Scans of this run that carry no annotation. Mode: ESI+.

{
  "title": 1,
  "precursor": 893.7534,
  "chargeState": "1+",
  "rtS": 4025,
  "ms2": {"95.085": 5, "146.982": 37, "184.073": 100, "185.076": 13, "185.786": 5, "193.082": 5, "226.018": 4, "344.344": 5, "369.452": 5, "404.336": 5, "409.448": 5, "446.371": 4, "507.518": 6, "524.575": 56, "532.807": 5, "621.353": 5, "688.632": 13, "710.608": 14, "716.715": 5, "831.336": 5}
}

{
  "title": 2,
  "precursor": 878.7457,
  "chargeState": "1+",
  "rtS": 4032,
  "ms2": {"183.990": 4, "579.559": 69, "603.611": 100, "819.707": 3, "861.113": 7, "861.792": 13}
}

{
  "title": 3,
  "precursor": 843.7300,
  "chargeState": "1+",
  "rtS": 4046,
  "ms2": {"184.009": 100, "184.850": 3, "702.890": 4, "783.814": 3, "825.204": 3, "825.893": 26}
}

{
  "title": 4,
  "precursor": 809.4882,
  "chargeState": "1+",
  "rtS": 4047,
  "ms2": {"339.988": 15, "417.449": 45, "434.415": 3, "435.477": 100, "790.525": 2, "791.901": 4, "792.523": 17}
}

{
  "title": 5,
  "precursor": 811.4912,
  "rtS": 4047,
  "ms2": {"182.172": 2, "267.250": 2, "335.120": 4, "340.043": 15, "341.064": 3, "342.024": 13, "417.463": 50, "418.498": 38, "419.505": 44, "434.097": 3, "437.474": 100, "438.092": 7, "536.533": 2, "627.699": 4, "628.691": 3, "751.623": 19, "752.655": 16, "767.551": 3, "768.776": 4, "792.893": 12, "793.831": 22, "794.589": 43}
}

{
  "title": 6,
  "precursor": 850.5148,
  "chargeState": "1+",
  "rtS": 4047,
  "ms2": {"97.101": 4, "146.982": 37, "184.073": 100, "208.219": 2, "399.998": 2, "400.993": 3, "606.922": 2, "645.616": 29, "667.598": 23, "674.939": 3, "791.592": 61}
}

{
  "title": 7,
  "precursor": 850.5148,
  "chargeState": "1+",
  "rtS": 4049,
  "ms2": {"184.033": 3, "577.560": 2, "667.732": 3, "752.597": 2, "791.641": 100, "832.787": 4, "833.643": 2}
}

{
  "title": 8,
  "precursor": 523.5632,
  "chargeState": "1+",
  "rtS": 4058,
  "ms2": {"506.661": 100}
}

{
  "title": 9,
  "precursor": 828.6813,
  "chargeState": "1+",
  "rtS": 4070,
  "ms2": {"184.008": 100, "580.660": 2, "581.656": 4, "629.751": 3, "687.734": 9, "768.763": 3, "769.766": 4, "770.763": 2, "810.860": 10, "811.822": 5}
}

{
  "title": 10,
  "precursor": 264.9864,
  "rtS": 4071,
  "ms2": {"97.101": 2, "221.993": 3, "222.977": 100, "223.978": 79, "224.979": 21, "247.241": 4, "264.987": 57}
}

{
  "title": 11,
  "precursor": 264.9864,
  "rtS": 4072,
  "ms2": {"95.084": 3, "97.081": 3, "109.063": 2, "135.167": 5, "137.128": 9, "139.142": 3, "149.160": 4, "151.200": 8, "163.204": 4, "165.196": 3, "177.211": 5, "181.181": 3, "191.234": 4, "205.124": 5, "206.184": 5, "207.193": 5, "209.217": 3, "219.239": 3, "223.236": 5, "229.181": 4, "247.223": 100, "248.179": 3}
}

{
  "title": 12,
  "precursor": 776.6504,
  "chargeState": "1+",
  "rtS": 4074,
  "ms2": {"184.026": 100, "185.127": 2, "385.332": 2, "390.393": 4, "392.420": 9, "577.675": 2, "591.730": 6, "635.861": 4, "733.892": 2, "758.745": 12, "759.717": 8}
}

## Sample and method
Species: Homo sapiens
Mass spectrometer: LTQ Orbitrap Velos
Run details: method: lipidomics, positive mode; treatment: icMERS-CoV infection; time: 7 hours; material: Calu-3 2B4 cells
Project: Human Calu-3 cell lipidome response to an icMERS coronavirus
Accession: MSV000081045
